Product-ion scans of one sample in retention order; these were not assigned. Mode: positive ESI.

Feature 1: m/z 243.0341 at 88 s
BEGIN PEAKS
83.017 = 1138
84.997 = 10000
86.065 = 2944
121.001 = 7480
136.997 = 1307
144.079 = 911
146.984 = 1351
164.996 = 1686
179.012 = 969
225.022 = 5249
END PEAKS

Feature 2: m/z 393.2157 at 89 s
BEGIN PEAKS
150.067 = 5474
180.081 = 2260
182.096 = 2227
198.094 = 2188
216.105 = 8369
230.121 = 5342
307.152 = 2170
309.170 = 10000
339.181 = 2302
357.192 = 2581
END PEAKS

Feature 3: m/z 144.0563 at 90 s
BEGIN PEAKS
91.024 = 1306
102.017 = 1127
103.025 = 1443
115.027 = 3506
116.030 = 1244
117.040 = 1897
127.027 = 1711
128.023 = 2646
142.043 = 969
144.056 = 10000
END PEAKS

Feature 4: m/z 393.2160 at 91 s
BEGIN PEAKS
150.068 = 6343
180.080 = 1711
198.093 = 2659
210.095 = 1888
216.105 = 9106
230.121 = 6055
307.153 = 3103
309.169 = 10000
339.182 = 2585
357.193 = 1940
END PEAKS

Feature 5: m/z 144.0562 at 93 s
BEGIN PEAKS
77.006 = 980
91.025 = 1470
103.024 = 1394
105.015 = 818
115.027 = 2417
117.030 = 1749
127.027 = 1604
128.023 = 1964
142.040 = 1211
144.056 = 10000
END PEAKS

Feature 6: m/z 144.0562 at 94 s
BEGIN PEAKS
77.006 = 1569
91.024 = 782
103.024 = 1235
115.027 = 4473
116.031 = 1785
117.043 = 1027
127.028 = 994
128.023 = 2070
142.040 = 861
144.056 = 10000
END PEAKS

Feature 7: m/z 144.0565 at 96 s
BEGIN PEAKS
77.006 = 958
91.024 = 1250
103.026 = 1246
115.026 = 3804
116.033 = 864
117.031 = 1636
127.028 = 754
128.023 = 1410
142.039 = 1381
144.056 = 10000
END PEAKS

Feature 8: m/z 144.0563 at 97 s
BEGIN PEAKS
91.023 = 1693
103.024 = 1360
115.027 = 3867
116.032 = 939
117.033 = 1683
126.021 = 872
127.027 = 2074
128.024 = 2058
142.041 = 1122
144.056 = 10000
END PEAKS

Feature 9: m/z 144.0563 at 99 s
BEGIN PEAKS
91.024 = 1654
103.025 = 2178
105.016 = 1245
115.026 = 2512
116.033 = 876
117.032 = 1254
127.027 = 1210
128.024 = 2019
142.040 = 1737
144.056 = 10000
END PEAKS

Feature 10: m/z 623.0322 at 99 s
BEGIN PEAKS
351.952 = 666
393.963 = 1579
413.969 = 710
415.969 = 877
455.983 = 1007
475.990 = 1621
477.984 = 2573
540.004 = 7055
558.013 = 1981
623.032 = 10000
END PEAKS

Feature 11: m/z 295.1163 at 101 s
BEGIN PEAKS
84.012 = 1423
103.025 = 761
120.054 = 10000
121.057 = 768
131.023 = 482
136.050 = 1249
166.065 = 1279
186.071 = 1292
232.080 = 1061
END PEAKS

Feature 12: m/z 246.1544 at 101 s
BEGIN PEAKS
84.997 = 10000
86.001 = 422
86.065 = 1178
144.079 = 1113
187.077 = 983
246.155 = 672
END PEAKS

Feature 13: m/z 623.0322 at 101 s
BEGIN PEAKS
393.961 = 1680
413.971 = 1070
415.966 = 849
455.982 = 1260
475.990 = 1515
477.986 = 2652
540.003 = 7718
541.007 = 736
558.015 = 2665
623.032 = 10000
END PEAKS

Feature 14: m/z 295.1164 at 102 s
BEGIN PEAKS
84.012 = 1935
95.054 = 445
103.025 = 695
119.022 = 696
120.054 = 10000
131.024 = 715
136.050 = 3276
166.063 = 1423
186.071 = 1833
232.081 = 1082
END PEAKS

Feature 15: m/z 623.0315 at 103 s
BEGIN PEAKS
393.963 = 1449
413.971 = 963
415.966 = 1016
455.980 = 1074
475.987 = 1419
477.985 = 2316
540.004 = 7755
541.007 = 971
558.014 = 2299
623.031 = 10000
END PEAKS

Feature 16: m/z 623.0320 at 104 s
BEGIN PEAKS
393.963 = 1941
413.970 = 1184
415.968 = 1084
455.983 = 1476
475.988 = 1912
477.985 = 2978
540.004 = 7978
541.006 = 854
558.016 = 2397
623.032 = 10000
END PEAKS

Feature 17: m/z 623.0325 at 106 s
BEGIN PEAKS
393.964 = 1333
413.972 = 1090
415.965 = 1028
455.984 = 1325
475.990 = 1885
477.984 = 3167
540.004 = 8592
541.006 = 944
558.016 = 3242
623.033 = 10000
END PEAKS

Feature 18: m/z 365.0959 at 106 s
BEGIN PEAKS
120.054 = 4243
132.054 = 1312
144.057 = 801
158.978 = 668
166.066 = 760
186.091 = 1462
202.067 = 743
203.031 = 3552
337.197 = 894
365.096 = 10000
END PEAKS

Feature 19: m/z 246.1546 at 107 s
BEGIN PEAKS
84.997 = 10000
86.000 = 502
86.065 = 1349
144.077 = 770
187.076 = 682
246.154 = 1159
END PEAKS

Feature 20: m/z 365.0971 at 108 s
BEGIN PEAKS
120.054 = 4490
132.055 = 745
155.060 = 690
166.061 = 897
186.093 = 1196
188.049 = 1276
203.032 = 3813
319.179 = 800
337.189 = 1025
365.097 = 10000
END PEAKS

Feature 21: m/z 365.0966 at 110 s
BEGIN PEAKS
120.054 = 5728
136.047 = 955
186.092 = 758
188.049 = 1218
193.038 = 579
203.035 = 2346
205.026 = 526
244.078 = 1099
337.194 = 1188
365.096 = 10000
END PEAKS

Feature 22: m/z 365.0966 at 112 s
BEGIN PEAKS
120.054 = 3857
132.056 = 609
133.040 = 739
144.058 = 705
188.050 = 694
202.062 = 665
203.032 = 2815
245.076 = 604
337.203 = 840
365.096 = 10000
END PEAKS

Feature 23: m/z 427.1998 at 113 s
BEGIN PEAKS
120.054 = 4390
150.067 = 3638
198.075 = 3865
216.106 = 3174
264.109 = 2317
297.146 = 1807
343.155 = 10000
344.156 = 3665
373.170 = 1846
391.180 = 2377
END PEAKS

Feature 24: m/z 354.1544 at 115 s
BEGIN PEAKS
125.042 = 298
196.074 = 338
224.083 = 1968
225.086 = 276
234.069 = 218
253.099 = 158
280.075 = 494
306.133 = 145
336.144 = 626
354.154 = 10000
END PEAKS

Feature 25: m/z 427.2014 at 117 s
BEGIN PEAKS
120.053 = 2296
150.068 = 3496
198.074 = 3235
198.094 = 2515
216.105 = 4568
264.113 = 2222
343.156 = 10000
344.159 = 3591
373.166 = 1605
391.180 = 2053
END PEAKS

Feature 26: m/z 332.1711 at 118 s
BEGIN PEAKS
114.027 = 1869
131.056 = 10000
142.061 = 1257
146.035 = 1511
173.070 = 1758
187.124 = 1014
188.052 = 1108
202.100 = 3911
212.086 = 1709
314.158 = 1379
END PEAKS

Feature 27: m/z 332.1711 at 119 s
BEGIN PEAKS
114.027 = 1635
131.056 = 10000
132.059 = 629
142.062 = 554
146.036 = 798
173.071 = 1910
188.049 = 1181
202.098 = 1945
212.085 = 1186
314.162 = 1283
END PEAKS

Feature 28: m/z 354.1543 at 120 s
BEGIN PEAKS
125.044 = 210
196.074 = 393
224.083 = 1622
225.084 = 169
234.069 = 272
252.080 = 235
280.077 = 473
281.135 = 152
336.142 = 434
354.154 = 10000
END PEAKS

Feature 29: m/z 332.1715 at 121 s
BEGIN PEAKS
98.030 = 732
114.027 = 2144
131.056 = 10000
142.061 = 1019
146.036 = 1750
173.069 = 1383
188.050 = 1300
202.099 = 3003
212.084 = 1060
314.160 = 1727
END PEAKS

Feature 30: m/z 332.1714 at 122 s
BEGIN PEAKS
114.027 = 2341
131.055 = 10000
142.062 = 1103
146.036 = 1595
173.071 = 1788
187.123 = 825
188.050 = 1650
202.099 = 3030
212.086 = 1431
314.159 = 1403
END PEAKS

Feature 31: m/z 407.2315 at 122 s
BEGIN PEAKS
86.065 = 1564
164.085 = 4265
196.115 = 2162
212.110 = 3838
230.121 = 10000
275.035 = 1261
323.185 = 8740
324.188 = 1616
353.200 = 1255
371.212 = 3135
END PEAKS

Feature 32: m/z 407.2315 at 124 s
BEGIN PEAKS
86.065 = 1411
164.085 = 5757
194.098 = 1405
196.115 = 2380
212.112 = 4060
230.123 = 10000
231.125 = 1393
323.186 = 8867
324.190 = 2227
371.212 = 2434
END PEAKS

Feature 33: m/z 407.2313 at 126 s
BEGIN PEAKS
86.065 = 1736
120.054 = 1461
164.084 = 5420
196.114 = 3032
212.110 = 2537
230.122 = 10000
245.168 = 1882
323.185 = 7070
353.195 = 2544
371.212 = 3521
END PEAKS

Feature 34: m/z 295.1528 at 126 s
BEGIN PEAKS
91.024 = 1315
119.021 = 2323
120.055 = 969
121.002 = 483
136.050 = 10000
137.053 = 738
184.054 = 880
185.051 = 529
295.156 = 609
END PEAKS

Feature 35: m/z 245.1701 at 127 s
BEGIN PEAKS
84.012 = 797
84.998 = 2299
86.065 = 10000
95.056 = 789
99.013 = 3901
132.076 = 764
144.075 = 671
154.050 = 965
169.054 = 789
187.080 = 797
END PEAKS

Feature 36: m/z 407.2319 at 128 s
BEGIN PEAKS
164.084 = 5659
194.097 = 1654
196.114 = 2715
212.109 = 3557
230.122 = 7881
275.036 = 1148
323.185 = 10000
324.189 = 1340
353.196 = 1196
371.211 = 2100
END PEAKS

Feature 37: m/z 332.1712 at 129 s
BEGIN PEAKS
114.027 = 1720
131.056 = 10000
132.060 = 506
142.062 = 933
158.070 = 541
173.071 = 1625
173.106 = 563
202.100 = 2610
212.084 = 1226
314.159 = 1090
END PEAKS

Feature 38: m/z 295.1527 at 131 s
BEGIN PEAKS
91.023 = 1370
119.022 = 1418
136.050 = 10000
137.053 = 710
184.055 = 548
END PEAKS

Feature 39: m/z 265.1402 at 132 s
BEGIN PEAKS
72.047 = 3657
98.946 = 481
103.024 = 454
116.043 = 771
120.053 = 10000
121.057 = 925
166.063 = 1777
END PEAKS

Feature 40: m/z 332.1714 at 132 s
BEGIN PEAKS
114.026 = 2118
120.055 = 811
131.056 = 10000
132.058 = 732
142.061 = 888
173.071 = 1456
173.106 = 1869
188.049 = 1099
202.099 = 3027
212.088 = 966
END PEAKS

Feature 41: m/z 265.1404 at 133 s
BEGIN PEAKS
72.047 = 3320
103.026 = 614
116.044 = 1100
120.054 = 10000
121.057 = 709
136.036 = 681
166.063 = 735
END PEAKS

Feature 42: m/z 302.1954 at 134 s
BEGIN PEAKS
86.065 = 2076
129.044 = 1450
143.093 = 2240
154.042 = 10000
155.046 = 2529
156.057 = 2693
157.111 = 1639
182.039 = 7080
183.044 = 1565
184.055 = 1862
END PEAKS

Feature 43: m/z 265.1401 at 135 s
BEGIN PEAKS
70.032 = 931
72.047 = 781
84.997 = 699
103.025 = 1515
116.044 = 1394
120.054 = 10000
121.039 = 575
121.057 = 1215
128.044 = 536
173.072 = 474
END PEAKS

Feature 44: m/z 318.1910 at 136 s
BEGIN PEAKS
72.046 = 947
86.065 = 1625
114.064 = 2056
116.044 = 701
146.094 = 475
159.090 = 10000
160.094 = 610
173.106 = 1549
187.088 = 526
END PEAKS

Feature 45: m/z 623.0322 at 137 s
BEGIN PEAKS
393.963 = 1449
413.969 = 1013
415.966 = 830
455.983 = 1546
475.990 = 1269
477.984 = 2856
540.003 = 7526
541.008 = 976
558.014 = 2426
623.032 = 10000
END PEAKS

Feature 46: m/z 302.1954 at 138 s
BEGIN PEAKS
86.065 = 1917
129.043 = 1320
143.094 = 1746
154.042 = 10000
155.046 = 1727
156.057 = 2590
157.110 = 1013
159.068 = 1136
182.039 = 7056
184.054 = 1179
END PEAKS

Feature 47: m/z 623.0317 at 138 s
BEGIN PEAKS
331.944 = 1098
393.964 = 1696
413.971 = 1163
415.968 = 1024
455.983 = 1634
475.987 = 1779
477.984 = 3304
540.003 = 8407
558.014 = 2742
623.032 = 10000
END PEAKS

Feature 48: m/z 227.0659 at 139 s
BEGIN PEAKS
115.026 = 690
128.024 = 1306
129.044 = 2125
132.057 = 693
142.041 = 730
154.042 = 10000
155.047 = 3662
156.056 = 1043
166.042 = 751
182.038 = 1813
END PEAKS

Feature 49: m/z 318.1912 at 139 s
BEGIN PEAKS
72.047 = 1359
86.064 = 1158
114.064 = 1296
159.090 = 10000
160.093 = 606
173.070 = 417
173.107 = 623
END PEAKS

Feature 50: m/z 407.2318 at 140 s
BEGIN PEAKS
86.065 = 1616
164.085 = 4885
194.098 = 1664
196.114 = 2502
212.109 = 4172
230.122 = 10000
323.186 = 8452
324.189 = 1736
353.196 = 1915
371.209 = 2632
END PEAKS

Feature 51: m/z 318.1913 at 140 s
BEGIN PEAKS
72.047 = 1309
86.065 = 1538
114.063 = 1586
159.090 = 10000
160.092 = 556
173.107 = 840
END PEAKS

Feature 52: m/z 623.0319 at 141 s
BEGIN PEAKS
331.945 = 825
393.963 = 1242
413.971 = 969
415.966 = 947
455.982 = 1159
475.990 = 1540
477.984 = 2715
540.004 = 6847
558.014 = 2438
623.031 = 10000
END PEAKS

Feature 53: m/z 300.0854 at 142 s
BEGIN PEAKS
129.044 = 1046
132.056 = 815
143.093 = 1689
154.042 = 10000
155.046 = 1429
156.058 = 2839
159.068 = 793
182.039 = 7305
183.044 = 966
184.055 = 1473
END PEAKS

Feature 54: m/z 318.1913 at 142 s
BEGIN PEAKS
72.048 = 1119
86.065 = 2029
102.062 = 402
114.063 = 1583
159.090 = 10000
160.093 = 781
173.107 = 870
END PEAKS

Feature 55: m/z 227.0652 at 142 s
BEGIN PEAKS
128.025 = 1117
129.043 = 1300
146.033 = 500
154.041 = 10000
155.047 = 1990
156.055 = 911
165.070 = 834
170.037 = 524
182.041 = 1012
184.055 = 522
END PEAKS

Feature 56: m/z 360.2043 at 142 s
BEGIN PEAKS
72.047 = 2369
84.014 = 1960
86.065 = 2964
102.027 = 3342
132.076 = 2340
138.067 = 2335
156.078 = 2340
183.092 = 9463
197.110 = 1016
201.105 = 10000
END PEAKS

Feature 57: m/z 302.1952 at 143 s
BEGIN PEAKS
72.048 = 4536
86.065 = 2534
132.055 = 1405
143.093 = 7881
154.042 = 10000
155.046 = 1510
156.058 = 1764
159.068 = 1938
182.039 = 6050
188.050 = 2443
END PEAKS

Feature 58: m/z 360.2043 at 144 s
BEGIN PEAKS
72.046 = 2656
84.013 = 3545
86.065 = 7930
102.026 = 3467
138.067 = 2927
183.092 = 10000
201.103 = 5884
215.121 = 3545
228.118 = 3970
229.101 = 2795
END PEAKS

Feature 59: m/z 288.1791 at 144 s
BEGIN PEAKS
72.047 = 1854
86.065 = 1997
128.081 = 2556
129.077 = 3804
132.076 = 1562
143.094 = 1530
168.058 = 2003
170.075 = 10000
180.059 = 2177
216.084 = 2263
END PEAKS

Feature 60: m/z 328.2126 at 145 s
BEGIN PEAKS
70.032 = 5073
72.046 = 3542
86.064 = 9790
116.043 = 10000
119.022 = 2217
136.051 = 8706
183.127 = 2822
185.143 = 7046
229.138 = 4351
254.067 = 2133
END PEAKS

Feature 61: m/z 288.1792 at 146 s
BEGIN PEAKS
72.047 = 1161
86.065 = 1411
132.076 = 1104
143.093 = 1361
168.059 = 2147
170.075 = 10000
171.079 = 1780
180.060 = 2712
210.073 = 1320
216.083 = 2482
END PEAKS

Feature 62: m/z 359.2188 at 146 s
BEGIN PEAKS
72.048 = 3164
84.013 = 2542
86.065 = 7529
131.093 = 4431
183.092 = 6313
197.109 = 3308
228.117 = 10000
229.102 = 4900
242.135 = 4690
243.117 = 2605
END PEAKS

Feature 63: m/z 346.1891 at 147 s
BEGIN PEAKS
72.048 = 1720
86.065 = 2482
127.060 = 1486
141.078 = 1185
142.062 = 2834
166.064 = 2008
169.076 = 1786
187.087 = 10000
201.104 = 1221
212.074 = 2561
END PEAKS

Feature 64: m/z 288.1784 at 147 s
BEGIN PEAKS
72.047 = 1492
86.065 = 1666
132.075 = 1481
146.036 = 1583
156.057 = 1586
168.061 = 1742
170.074 = 10000
180.060 = 1873
182.074 = 1357
216.083 = 2947
END PEAKS

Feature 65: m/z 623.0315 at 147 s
BEGIN PEAKS
393.964 = 1664
413.969 = 837
415.966 = 984
455.981 = 1503
475.988 = 1522
477.986 = 2819
540.004 = 7549
541.009 = 887
558.013 = 2274
623.031 = 10000
END PEAKS

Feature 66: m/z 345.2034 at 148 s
BEGIN PEAKS
72.047 = 4548
127.061 = 3020
141.078 = 4548
142.061 = 3235
166.064 = 5913
169.075 = 5420
187.087 = 10000
201.105 = 2808
212.074 = 5635
229.101 = 2812
END PEAKS

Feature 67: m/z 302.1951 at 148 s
BEGIN PEAKS
72.048 = 1747
132.055 = 1919
132.076 = 2100
146.036 = 2489
154.042 = 10000
155.046 = 2119
156.057 = 2869
159.068 = 2798
182.039 = 7759
188.050 = 6592
END PEAKS

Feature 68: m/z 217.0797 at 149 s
BEGIN PEAKS
130.039 = 5625
143.048 = 2205
144.056 = 9448
145.053 = 4026
154.042 = 2214
158.061 = 10000
160.053 = 2446
171.070 = 3357
173.086 = 4631
184.042 = 5400
END PEAKS

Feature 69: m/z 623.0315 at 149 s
BEGIN PEAKS
393.963 = 1607
413.970 = 1128
415.968 = 1116
455.982 = 1490
475.989 = 1906
477.985 = 3067
540.004 = 8019
541.005 = 1033
558.013 = 2053
623.032 = 10000
END PEAKS

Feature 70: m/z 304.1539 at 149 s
BEGIN PEAKS
72.047 = 2429
86.065 = 1757
132.055 = 2140
132.076 = 1532
144.057 = 1616
146.036 = 4346
159.069 = 5342
170.038 = 1305
188.050 = 10000
205.078 = 1230
END PEAKS

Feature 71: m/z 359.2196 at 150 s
BEGIN PEAKS
86.065 = 10000
117.075 = 3359
131.091 = 3430
132.076 = 3755
183.092 = 8052
197.109 = 4509
228.118 = 7612
229.101 = 6909
242.134 = 7563
243.117 = 4885
END PEAKS

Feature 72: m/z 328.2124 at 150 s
BEGIN PEAKS
70.032 = 4326
72.048 = 2386
86.065 = 5811
116.045 = 1582
119.022 = 1818
136.051 = 10000
169.112 = 5767
185.144 = 2173
229.138 = 5591
231.152 = 1638
END PEAKS

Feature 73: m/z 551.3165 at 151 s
BEGIN PEAKS
116.043 = 634
141.077 = 1683
169.075 = 4846
170.078 = 718
213.105 = 10000
214.108 = 1257
268.152 = 2983
284.147 = 556
311.197 = 695
339.193 = 2089
END PEAKS

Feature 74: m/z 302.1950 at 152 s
BEGIN PEAKS
129.044 = 1409
132.055 = 1047
154.042 = 10000
155.046 = 1699
156.057 = 3000
158.095 = 1085
159.069 = 1300
182.039 = 6987
183.043 = 1214
184.055 = 1407
END PEAKS

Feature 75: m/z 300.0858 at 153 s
BEGIN PEAKS
129.044 = 1240
132.055 = 1105
154.042 = 10000
155.046 = 1494
156.057 = 2866
157.054 = 928
159.068 = 1039
182.039 = 8481
183.043 = 1100
184.054 = 1564
END PEAKS

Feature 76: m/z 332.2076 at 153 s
BEGIN PEAKS
72.047 = 4216
74.027 = 4263
86.065 = 7534
120.054 = 3230
128.080 = 6616
132.076 = 5825
173.107 = 7104
187.123 = 5737
215.120 = 3342
233.133 = 10000
END PEAKS

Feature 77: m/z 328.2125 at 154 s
BEGIN PEAKS
70.032 = 3635
72.048 = 2302
86.064 = 4585
136.050 = 2578
169.111 = 10000
183.128 = 1558
185.144 = 2786
197.107 = 1312
229.138 = 1305
231.153 = 1482
END PEAKS

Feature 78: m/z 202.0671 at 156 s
BEGIN PEAKS
115.026 = 5151
116.023 = 856
140.026 = 1333
142.040 = 6509
143.047 = 4177
144.019 = 2203
145.028 = 2195
160.053 = 5908
170.038 = 10000
171.044 = 936
END PEAKS

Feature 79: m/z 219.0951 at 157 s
BEGIN PEAKS
115.026 = 1786
130.039 = 1313
132.054 = 3325
137.071 = 1270
142.039 = 1276
143.048 = 2371
144.019 = 1191
145.027 = 1731
159.069 = 2822
160.053 = 10000
END PEAKS

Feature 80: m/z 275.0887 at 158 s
BEGIN PEAKS
142.040 = 1162
170.038 = 10000
171.042 = 900
202.066 = 1133
END PEAKS

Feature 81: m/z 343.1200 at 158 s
BEGIN PEAKS
70.031 = 988
86.065 = 10000
116.043 = 6519
142.095 = 581
143.069 = 857
143.096 = 614
156.057 = 599
187.124 = 2637
199.161 = 4041
343.120 = 3005
END PEAKS

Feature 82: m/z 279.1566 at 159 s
BEGIN PEAKS
69.036 = 816
86.065 = 10000
87.069 = 513
120.054 = 6396
121.056 = 421
166.063 = 1349
170.037 = 612
171.042 = 500
172.045 = 656
279.157 = 576
END PEAKS

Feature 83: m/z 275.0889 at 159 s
BEGIN PEAKS
142.040 = 1342
170.038 = 10000
171.041 = 1033
202.067 = 977
END PEAKS

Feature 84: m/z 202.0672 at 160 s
BEGIN PEAKS
103.025 = 2129
115.027 = 4814
116.024 = 1187
131.022 = 948
140.024 = 1052
142.040 = 5928
143.043 = 641
170.038 = 8667
171.041 = 799
187.019 = 10000
END PEAKS

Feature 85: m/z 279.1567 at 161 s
BEGIN PEAKS
69.036 = 922
86.065 = 10000
87.069 = 419
120.054 = 5815
121.057 = 472
166.064 = 1232
END PEAKS

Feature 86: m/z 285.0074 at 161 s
BEGIN PEAKS
92.019 = 6958
93.022 = 438
108.016 = 10000
109.019 = 432
110.032 = 688
129.990 = 979
155.988 = 8701
156.991 = 709
195.072 = 573
END PEAKS

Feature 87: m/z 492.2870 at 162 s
BEGIN PEAKS
150.068 = 3167
198.093 = 5913
216.105 = 10000
249.144 = 9556
251.124 = 7461
277.142 = 3926
279.157 = 4226
281.135 = 4475
297.168 = 3647
408.243 = 5449
END PEAKS

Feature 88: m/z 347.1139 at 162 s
BEGIN PEAKS
86.065 = 2012
138.031 = 1449
142.098 = 2102
187.124 = 10000
226.068 = 2415
241.082 = 3818
259.091 = 1481
287.089 = 2441
301.105 = 2234
347.113 = 2539
END PEAKS

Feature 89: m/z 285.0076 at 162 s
BEGIN PEAKS
65.005 = 490
92.019 = 7578
93.023 = 438
108.016 = 10000
109.019 = 547
110.032 = 650
129.991 = 1096
155.988 = 7964
156.990 = 572
END PEAKS

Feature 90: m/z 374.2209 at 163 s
BEGIN PEAKS
86.066 = 10000
116.044 = 1941
120.054 = 2917
132.077 = 2512
188.051 = 1694
196.122 = 3069
197.109 = 5288
215.120 = 5576
242.133 = 4143
243.122 = 1740
END PEAKS

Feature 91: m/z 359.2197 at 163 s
BEGIN PEAKS
86.065 = 10000
141.078 = 7832
155.095 = 4961
166.064 = 4387
183.092 = 6479
187.087 = 4473
200.120 = 8047
201.105 = 3628
212.073 = 5205
229.101 = 3167
END PEAKS

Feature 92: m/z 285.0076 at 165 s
BEGIN PEAKS
92.019 = 6846
108.016 = 10000
109.020 = 501
110.032 = 487
129.991 = 1076
155.988 = 9067
156.990 = 449
END PEAKS

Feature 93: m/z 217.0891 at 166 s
BEGIN PEAKS
83.017 = 3838
99.015 = 894
101.030 = 1832
111.016 = 6313
113.032 = 1732
127.049 = 1981
155.047 = 10000
156.051 = 633
173.059 = 4363
217.089 = 626
END PEAKS

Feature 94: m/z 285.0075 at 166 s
BEGIN PEAKS
65.004 = 460
92.019 = 7812
93.023 = 555
108.016 = 10000
109.019 = 673
129.990 = 1453
155.988 = 9927
156.990 = 500
241.079 = 421
END PEAKS

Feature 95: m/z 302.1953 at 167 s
BEGIN PEAKS
86.065 = 10000
132.076 = 3481
142.098 = 5518
143.094 = 5903
170.075 = 1047
171.092 = 1281
189.103 = 2610
211.066 = 873
238.164 = 1125
256.175 = 1229
END PEAKS

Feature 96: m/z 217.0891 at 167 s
BEGIN PEAKS
83.017 = 3679
99.015 = 792
101.031 = 1643
111.016 = 7617
113.032 = 1541
127.049 = 1577
155.047 = 10000
156.051 = 683
173.059 = 4563
217.089 = 623
END PEAKS

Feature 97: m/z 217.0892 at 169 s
BEGIN PEAKS
83.017 = 3618
99.015 = 715
101.031 = 1661
111.016 = 6465
113.032 = 1738
127.049 = 1473
155.047 = 10000
156.050 = 672
173.059 = 4363
217.089 = 756
END PEAKS

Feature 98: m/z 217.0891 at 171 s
BEGIN PEAKS
83.018 = 4419
99.015 = 955
101.031 = 1898
111.016 = 6104
113.032 = 2065
127.049 = 1083
137.034 = 698
155.047 = 10000
156.051 = 685
173.060 = 3792
END PEAKS

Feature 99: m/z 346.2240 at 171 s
BEGIN PEAKS
72.047 = 1281
74.026 = 780
86.065 = 10000
87.069 = 831
132.076 = 1609
142.098 = 1141
185.144 = 4075
187.124 = 1704
231.154 = 1183
233.133 = 1038
END PEAKS

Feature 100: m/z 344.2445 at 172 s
BEGIN PEAKS
70.031 = 570
72.047 = 1379
86.065 = 10000
132.075 = 858
183.129 = 811
185.145 = 7681
186.147 = 635
213.142 = 864
229.139 = 516
231.154 = 1427
END PEAKS

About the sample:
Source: Amanita pantherinoides
Mass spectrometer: impact HD
Study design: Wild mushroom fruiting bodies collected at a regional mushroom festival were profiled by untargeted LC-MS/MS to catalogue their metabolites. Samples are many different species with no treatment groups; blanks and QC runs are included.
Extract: methanol
Material: mushroom fruiting body tissue
Setting: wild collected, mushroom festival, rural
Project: Mount Pisgah Mushrooms 2019 Samples
Accession: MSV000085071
